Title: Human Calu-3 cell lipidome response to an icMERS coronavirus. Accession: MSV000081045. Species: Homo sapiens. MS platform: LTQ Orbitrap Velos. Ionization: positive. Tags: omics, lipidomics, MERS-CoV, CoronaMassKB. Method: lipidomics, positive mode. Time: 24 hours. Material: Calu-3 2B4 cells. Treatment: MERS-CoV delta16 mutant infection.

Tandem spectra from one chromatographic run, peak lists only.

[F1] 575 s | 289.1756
88.0148  166
106.0280  339
107.0296  166
121.0187  63
149.0374  288
167.1258  137
177.2295  56
179.0964  42
189.1407  45
199.1898  43
201.1051  91
205.2201  47
217.1373  85
227.1881  245
229.2014  136
231.1461  81
233.1659  103
243.1881  179
245.1358  84
261.1971  224
271.1190  999
272.2737  118

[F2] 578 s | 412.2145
128.1090  5
128.9531  9
152.8555  5
187.1478  6
198.2197  5
238.9304  6
251.9347  5
282.1250  6
309.7465  5
322.6709  5
328.1597  15
329.1421  8
338.1435  12
351.1324  9
393.2176  7
394.2099  9
412.2167  999

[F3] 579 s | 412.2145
182.0338  25
290.1961  23
292.2307  69
301.1349  23
311.2471  32
312.2352  33
313.3063  42
327.1357  36
338.2410  31
351.1088  84
352.2596  116
354.2574  53
355.2094  26
367.2784  20
374.1591  37
376.3528  28
377.2277  21
380.2415  43
393.4242  25
394.2780  332
395.2811  299
412.2196  999

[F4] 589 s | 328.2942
91.0532  93
98.9834  85
102.8901  50
105.0331  308
106.0364  175
121.0277  73
149.0592  999
150.0627  711
171.0439  152
172.0464  151
205.0853  380
206.0890  574
226.8866  61
249.0902  310
250.0939  954
256.1982  104
266.0315  44
282.1396  42
310.1513  203

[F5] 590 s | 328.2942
105.0936  83
106.1093  67
149.0090  666
149.9894  502
202.1313  78
205.0439  428
206.0244  651
207.0974  91
208.0881  101
224.1062  103
250.0846  287
250.9775  170
252.1205  90
252.9506  223
255.1743  90
256.1480  245
282.2577  87
292.2029  258
293.2459  69
297.1316  94
310.2421  999
311.2021  819

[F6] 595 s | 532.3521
146.1599  10
375.2293  13
431.2603  266
487.3479  999
488.3113  18
514.4033  36
515.4418  17

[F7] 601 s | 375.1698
263.0462  260
319.1086  999
375.1712  979

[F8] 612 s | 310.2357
95.0849  71
109.1004  92
113.0953  49
121.1010  83
123.1166  65
127.1112  117
128.9531  61
135.1160  55
147.0806  45
147.1163  60
149.0954  117
156.1010  53
179.1425  77
191.1071  46
228.9014  47
247.2047  409
265.2152  88
275.1995  464
278.2469  189
292.2271  137
293.2102  731
310.2346  999

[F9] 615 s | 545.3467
156.0862  103
257.3126  150
355.2739  129
371.4011  113
376.4498  149
401.2658  103
413.3940  157
425.2339  169
439.2016  98
451.4376  181
460.0747  198
469.4893  194
483.3363  96
485.2090  505
487.3791  266
489.3865  129
499.3593  105
503.1140  133
509.4332  302
527.3052  999
528.4016  577
530.3774  94

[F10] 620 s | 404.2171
140.0708  78
151.1045  76
281.2490  114
292.2248  79
318.2904  119
319.1910  158
321.3332  85
326.1294  103
330.3258  125
332.0997  157
346.2955  86
348.1541  278
349.1117  103
359.2693  124
360.2568  96
369.3595  85
376.3058  147
385.4255  89
386.3592  999
387.3919  559
395.0150  102
395.9374  93

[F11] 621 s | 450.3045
208.2325  16
262.3251  28
273.2212  20
277.2350  19
292.3189  19
337.3973  20
356.3533  22
365.3262  104
366.3136  34
377.4233  20
390.2749  128
391.2099  49
392.3197  999
393.2466  120
394.2149  319
395.2521  44
413.4546  32
415.3821  39
418.4247  18
432.3831  254
433.3696  166
441.3447  19

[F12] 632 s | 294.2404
95.0851  22
99.0800  32
107.0851  21
121.1009  41
133.1007  26
135.1165  46
137.0958  29
149.1322  24
151.1114  45
161.1322  50
163.1113  23
175.1476  26
179.1427  138
193.1584  55
196.1691  67
231.2107  29
241.1946  54
249.2207  40
259.2051  120
276.2317  46
277.2155  692
294.2401  999

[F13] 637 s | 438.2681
318.3509  99
337.3134  12
340.1484  18
356.0906  11
378.1976  25
380.2872  18
383.3531  12
392.1415  47
393.2961  426
394.1241  20
402.2412  10
403.3860  16
410.4207  25
419.4434  12
420.4428  106
421.2892  999

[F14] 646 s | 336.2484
112.9674  35
122.9526  101
124.0668  73
150.0681  45
158.1034  39
164.0444  33
166.0195  43
177.0511  33
180.1060  112
194.1908  85
210.0519  41
224.1445  42
234.0102  68
261.2303  63
274.1778  32
278.2401  248
293.8031  41
300.1991  62
301.1250  85
308.1096  37
318.2103  999
319.2761  489

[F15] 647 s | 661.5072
410.3490  12
474.4155  171
475.5284  10
522.4131  999
523.5698  11
531.3973  19
549.3760  77
587.4771  37
614.6085  22
643.5407  632
644.4737  25

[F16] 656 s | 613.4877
243.1331  162
318.2581  999
356.1397  212
357.2166  250
358.1105  343
377.2897  196
441.3083  144
460.4459  248
501.4817  184
531.2042  168
537.5085  159
539.5721  228
553.4902  200
554.1873  477
555.2536  150
556.3635  177
569.2402  154
577.5472  197
578.4397  176
595.3813  589
596.1461  692
597.5218  177

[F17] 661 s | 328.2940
98.9836  61
105.0331  153
106.0368  84
128.0699  46
129.8755  44
142.1481  39
181.9511  39
205.0854  303
206.0888  537
223.0760  96
224.0775  60
226.8852  71
241.8810  43
275.1973  56
292.2238  999
310.1510  966
311.0768  44
326.2029  53
328.2972  60

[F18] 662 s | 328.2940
156.1271  14
204.9793  35
206.0456  99
207.1098  35
208.1927  54
209.0558  999
223.0455  15
223.9794  40
243.1763  19
251.0003  44
252.1138  29
253.0941  94
268.1024  36
269.2437  26
270.1453  13
282.2533  34
283.2226  23
286.2772  22
292.1758  393
293.3105  30
310.2176  503
311.2298  123

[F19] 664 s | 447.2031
141.0416  28
164.9906  11
241.0661  12
289.2136  36
297.0792  39
307.1172  19
335.0904  24
353.1729  706
354.1866  21
391.1067  999
392.1582  39
403.2215  11
429.3504  47
430.3226  21
431.1255  19

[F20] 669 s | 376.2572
209.1386  115
217.1106  34
259.2039  96
260.1659  38
274.2258  122
275.1609  237
276.2379  42
291.2424  312
292.2388  491
293.2206  763
294.2904  98
302.1996  317
303.3208  51
306.2143  111
316.2773  144
318.3319  693
319.1554  238
320.1956  999
344.3390  46
348.2654  39
358.3159  634
359.2846  229

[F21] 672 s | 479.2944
195.2256  85
318.3458  179
340.2846  73
341.2140  86
378.3063  85
379.3963  57
391.1011  63
392.2584  125
394.2343  115
419.3209  169
420.1221  55
421.3720  131
433.3985  143
434.4569  69
437.1152  62
444.4162  136
447.1326  60
460.6556  155
461.4112  999
462.3152  407
470.1201  159
471.1060  74

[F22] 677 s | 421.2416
235.1145  18
318.2249  19
319.1908  999
320.1990  33
336.2250  12
337.2200  190
361.2147  18
363.1924  20
375.3159  107
376.2910  343
377.2749  10
385.4359  12
403.2722  58
404.3712  22

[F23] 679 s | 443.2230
189.1642  94
233.1437  261
255.1076  157
280.9350  113
325.1870  121
340.2379  110
359.2321  222
371.1987  112
379.2537  94
383.1454  290
384.7889  141
387.1128  453
396.3653  157
397.0698  736
398.9992  121
407.3186  152
408.3200  151
411.3385  236
415.4106  173
423.0398  90
425.2604  999
426.3301  374

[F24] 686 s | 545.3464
205.1801  104
249.9504  135
297.1957  137
335.1861  96
351.2975  241
352.3767  111
378.3707  187
446.4016  149
451.4599  110
460.3221  178
463.0971  111
469.4097  143
481.8899  162
485.8066  154
487.3132  356
488.3087  164
496.9446  99
501.2881  123
510.2901  338
527.4337  758
528.4464  999
533.8394  122

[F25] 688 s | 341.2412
114.0608  39
128.0756  104
166.1502  45
180.1581  38
182.0951  262
208.1756  32
219.0752  383
223.1805  38
260.3036  36
269.2087  136
275.2445  37
276.2269  29
277.2098  55
278.1944  141
281.2763  30
288.2438  44
293.2351  360
294.2799  76
295.2698  38
306.2700  54
323.2549  367
324.2395  999

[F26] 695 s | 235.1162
95.1155  24
97.0331  289
109.1193  37
111.0617  34
112.9862  45
121.0236  59
123.0490  40
135.0028  87
137.0504  82
139.0713  28
147.1024  29
149.1351  41
151.0268  102
161.1069  56
165.0271  393
175.1141  45
177.1418  39
179.0583  196
189.2006  51
192.9917  106
207.2257  88
217.1732  999

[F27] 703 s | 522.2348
251.0249  29
391.3145  54
405.2785  31
409.3607  41
434.3914  42
437.0549  37
438.2175  26
440.2258  39
447.2488  28
449.0983  999
458.1515  27
462.1872  92
463.2424  30
464.2719  105
466.1990  174
467.2870  43
478.2518  57
490.3970  29
503.3524  76
504.2653  418
505.1825  380
510.3892  27

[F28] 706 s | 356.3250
136.9189  74
150.0153  82
190.2255  71
191.1281  70
192.1645  62
233.1476  85
234.2137  76
257.1612  73
258.0879  70
268.0835  149
269.0891  118
271.2022  96
278.3445  75
287.1539  80
296.2784  165
297.3312  72
300.2370  63
312.2657  84
318.3337  222
322.3215  117
338.2279  999
339.2763  317

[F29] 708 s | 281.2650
109.1006  19
123.0575  21
128.0156  26
135.0338  24
142.0725  27
149.0811  29
151.0689  23
156.0799  34
165.0951  32
166.1100  26
170.1160  23
179.1232  31
180.1907  21
184.2142  31
185.1382  22
221.2012  35
222.2129  18
245.2134  285
246.2167  425
262.2794  24
263.2480  708
264.2236  999

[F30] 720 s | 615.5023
285.1634  37
310.2112  42
318.1567  372
320.2319  999
477.4737  41
499.3168  56
502.4835  96
503.4738  74
513.2839  60
514.1706  37
531.2673  105
555.1672  184
556.1008  117
557.2335  51
558.2767  54
572.8054  120
574.6457  58
579.5361  73
580.3470  125
597.2681  342
598.2792  328
599.5295  171

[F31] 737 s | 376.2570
209.1659  19
263.2302  30
264.0640  39
275.2292  11
292.1856  152
293.2206  165
294.2242  33
302.2269  102
303.2911  16
306.2896  42
316.1994  15
318.3605  75
319.1244  228
320.1386  999
321.1835  45
331.2861  11
334.3492  17
341.1655  11
357.1473  19
358.2422  188
359.3430  67

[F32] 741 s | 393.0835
294.2880  22
307.2173  20
308.1993  92
309.2116  37
333.3056  12
337.0482  999
337.8488  15
374.2809  267
375.3127  194
376.3185  178

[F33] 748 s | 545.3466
250.0386  103
263.2024  190
283.2428  126
304.2798  107
315.1620  115
359.1800  137
391.1886  120
444.2930  121
447.3026  120
459.8934  302
463.2557  267
469.3160  117
484.7809  111
485.4303  295
486.4870  218
487.4409  524
489.2289  151
499.1204  162
501.3929  341
510.5583  334
527.3783  999
528.3667  332

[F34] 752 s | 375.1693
263.0461  267
319.1084  999
375.1710  978

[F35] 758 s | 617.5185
320.2949  999
422.1921  32
425.2487  40
428.4892  30
432.5245  29
437.3900  38
473.1495  38
477.1586  35
503.4013  58
519.4091  45
529.5213  33
532.4308  157
533.2535  39
541.5649  39
545.7373  61
557.7131  47
559.4727  320
581.4183  65
582.2819  35
599.5151  233
600.5342  159
601.4788  40

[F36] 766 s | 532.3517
375.1367  15
431.2663  247
487.3170  999
515.4009  72

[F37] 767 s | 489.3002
90.1224  11
124.0597  13
128.9531  16
195.0367  19
226.1170  13
226.8535  13
227.9717  11
263.0399  13
264.0495  18
315.1741  12
319.1075  84
320.1117  225
321.1145  186
353.8294  12
356.3069  12
375.1703  108
376.1743  696
377.1771  999
432.2372  36
433.2404  109

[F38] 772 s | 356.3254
126.0748  36
149.0590  95
150.0631  103
176.1568  32
200.8007  33
233.1161  161
234.1193  215
268.9932  35
304.9164  39
305.3445  34
309.7743  40
310.1875  84
318.2394  999
320.2436  48

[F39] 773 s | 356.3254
104.9570  78
232.9843  204
234.1458  269
238.0620  80
256.1359  73
257.1453  42
283.3036  76
284.2529  221
292.1501  54
297.3380  42
298.1947  52
300.1698  76
310.2258  77
311.2159  79
313.1920  60
318.2540  999
319.2970  102
320.2896  159
321.2160  99
338.2273  796
339.2279  205
341.1870  59

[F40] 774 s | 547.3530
249.8701  29
326.8911  28
361.2469  44
362.3345  152
433.2635  21
442.2574  25
448.2748  28
449.3541  29
462.1333  21
463.0387  22
471.4138  38
473.4631  35
475.2788  35
487.2690  999
488.4392  100
489.4109  43
501.5455  22
503.2730  45
512.2994  73
529.2904  252
530.3313  187
538.4928  39

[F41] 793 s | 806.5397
104.9290  23
166.9101  23
177.8641  27
222.0335  29
223.7871  20
226.9758  25
320.2550  655
389.3346  26
421.9373  22
509.2773  999
547.0240  24
569.9216  25
603.5337  34
607.5552  54
719.4567  123
781.7385  24
781.7923  24

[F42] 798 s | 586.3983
195.0042  146
289.3490  53
319.3351  76
330.3636  72
361.3448  70
366.8305  57
386.3643  68
387.3208  95
391.2615  58
431.3443  138
487.2915  999
514.5833  61
522.6962  63
525.2834  59
526.3917  504
527.3370  59
528.4585  171
542.1937  120
544.3195  69
545.3465  60
568.3564  211
569.4796  567

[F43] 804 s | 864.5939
207.8654  112
320.3129  122
375.4146  87
391.4203  74
509.1932  98
531.2793  215
567.3712  590
569.6355  161
665.3769  113
678.6295  97
679.5645  999
734.1913  84
763.4874  246
766.5580  112
777.6760  183
779.4187  140
780.3162  132
806.3795  965
830.5447  90
836.3258  167
846.4305  139
847.4744  342

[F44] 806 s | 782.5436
243.2403  18
261.1574  11
278.2643  41
279.2676  147
296.2419  999
375.2126  25
431.3479  21
484.3712  13
487.2697  74
599.6721  15
697.4591  25
723.7542  31
726.6055  41
762.6729  11
764.4462  142
765.4374  17

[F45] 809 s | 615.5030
128.0934  25
318.2686  999
319.2931  140
320.2624  174
329.2820  26
416.2278  46
447.7536  23
488.4637  22
497.6065  26
503.5817  24
531.4000  637
533.4830  27
534.4163  22
541.5193  30
555.4355  57
556.3148  27
557.6854  51
580.3619  22
597.4392  152
598.5190  132
599.6273  66
615.4961  205

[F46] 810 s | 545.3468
125.0237  232
223.1386  212
250.0820  369
255.1356  262
315.0432  339
324.1730  334
358.3486  159
369.2650  292
390.0852  699
411.4973  157
423.4244  177
433.4651  155
457.5035  215
470.3440  520
483.3620  211
485.3947  758
498.3117  386
500.5062  198
510.4448  395
527.3632  999
528.2935  177
530.1876  409

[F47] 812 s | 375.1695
263.0461  999
319.1084  914
375.1712  223

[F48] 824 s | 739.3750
253.1123  118
353.4139  64
355.3559  59
369.0644  64
379.1439  56
417.3473  66
442.1479  183
487.2744  77
531.3218  137
539.9003  63
545.3442  999
633.2582  135
641.5604  245
652.5871  72
653.6923  215
679.2544  183
695.6523  119
714.4000  102
721.5303  455
722.3501  86
723.5908  65
727.8250  101

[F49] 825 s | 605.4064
265.2033  76
267.2878  18
321.1737  11
406.1704  10
509.2821  57
531.4240  15
546.2838  198
547.3443  999
587.3410  26
588.4536  17

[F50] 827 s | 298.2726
125.0385  10
171.1522  11
185.0900  13
197.2119  10
199.2323  11
245.2167  32
263.2455  131
270.2603  11
280.2852  149
281.2661  999

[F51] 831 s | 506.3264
119.1457  15
128.9527  53
141.9325  16
142.8387  14
184.0716  25
191.1419  40
220.2026  16
262.2213  17
279.8110  15
296.6909  15
306.7530  17
375.1721  99
376.1742  467
377.1767  721
393.0447  17
431.2343  23
432.2362  236
433.2395  999
475.0009  15
489.3024  493
498.1577  15

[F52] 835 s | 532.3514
128.9532  29
195.0042  18
319.1084  138
320.1119  136
339.2906  16
375.1712  503
376.1745  999
431.2336  65
432.2369  238
488.2980  30

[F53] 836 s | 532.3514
376.2253  12
431.2315  65
432.2692  230
487.3582  143
488.3547  999
489.2632  13
515.4308  31
516.5326  65
524.9086  18

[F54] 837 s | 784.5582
207.8921  488
279.7065  165
296.3170  654
297.2819  541
298.3250  552
487.3530  388
489.4084  96
500.4398  173
577.6337  274
584.7114  133
599.6387  567
645.2761  129
697.6763  226
698.4571  129
699.4236  259
724.5414  342
725.5989  241
740.6503  180
742.5561  114
754.3076  170
766.4093  600
767.4576  999

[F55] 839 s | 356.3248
110.1242  896
118.1593  910
150.9048  948
240.8501  987
303.3337  999

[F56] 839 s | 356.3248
163.8898  63
170.1246  63
177.1169  65
198.9513  70
234.1323  174
250.1006  194
251.0931  51
266.0539  144
266.9725  93
267.8967  112
284.1367  492
295.1963  72
296.1078  301
297.2346  116
298.1704  171
302.2173  54
311.2691  90
313.1678  263
318.3681  96
320.2665  161
338.2629  999
339.2965  216

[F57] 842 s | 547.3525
249.7254  41
318.6777  31
362.3373  29
405.3700  24
441.4174  27
452.2897  30
462.2672  43
471.5547  25
474.8233  70
475.7910  29
486.7069  92
487.3982  999
488.3799  176
489.3515  33
500.0696  32
503.5224  71
505.5299  29
511.4493  40
512.2516  31
529.3309  305
530.4266  186
538.5421  242

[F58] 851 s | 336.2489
93.9926  22
150.9923  223
152.0110  58
164.0086  35
165.0851  65
166.1310  24
168.0821  58
177.1025  21
180.0515  374
182.0449  32
193.0963  25
194.1160  154
206.0180  695
220.1763  63
234.1313  24
248.1628  22
262.0857  22
276.3299  38
281.0913  31
291.2504  130
318.2329  999
319.2489  165

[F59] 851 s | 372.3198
116.9669  141
125.1414  134
128.9527  313
145.9057  127
171.2082  132
195.0356  999
196.0388  961
197.0439  128
215.8346  130
237.2347  118
246.9606  185
260.7414  133
283.2630  306
316.1667  157
335.6899  118

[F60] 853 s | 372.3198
128.9961  85
149.1383  109
200.1001  94
205.2153  86
232.0206  80
243.2959  97
256.1485  89
260.2883  294
269.2713  145
283.2906  498
287.0435  113
289.2037  209
295.2132  86
300.2883  85
309.3267  91
313.1990  165
314.3286  84
316.2331  334
317.1411  127
330.1187  298
354.2762  999
355.3069  599

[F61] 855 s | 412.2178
257.0892  31
298.0793  10
313.1514  198
328.1618  22
355.1490  999
356.1571  763
369.2139  42
412.2193  754

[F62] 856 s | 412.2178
313.1451  105
314.2287  10
328.2654  13
355.1528  344
356.1515  999
357.1711  37
369.2382  152
394.2981  24
395.2602  15

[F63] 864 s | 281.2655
109.1038  24
121.1013  17
123.0743  20
128.0242  18
149.0977  23
150.0380  17
163.0894  17
165.1048  34
166.1194  31
170.1536  19
171.1782  21
179.1523  28
180.1133  31
183.1324  18
185.1057  19
207.0971  28
211.1531  22
223.2551  22
245.2189  119
246.2392  394
263.2513  390
264.2461  999
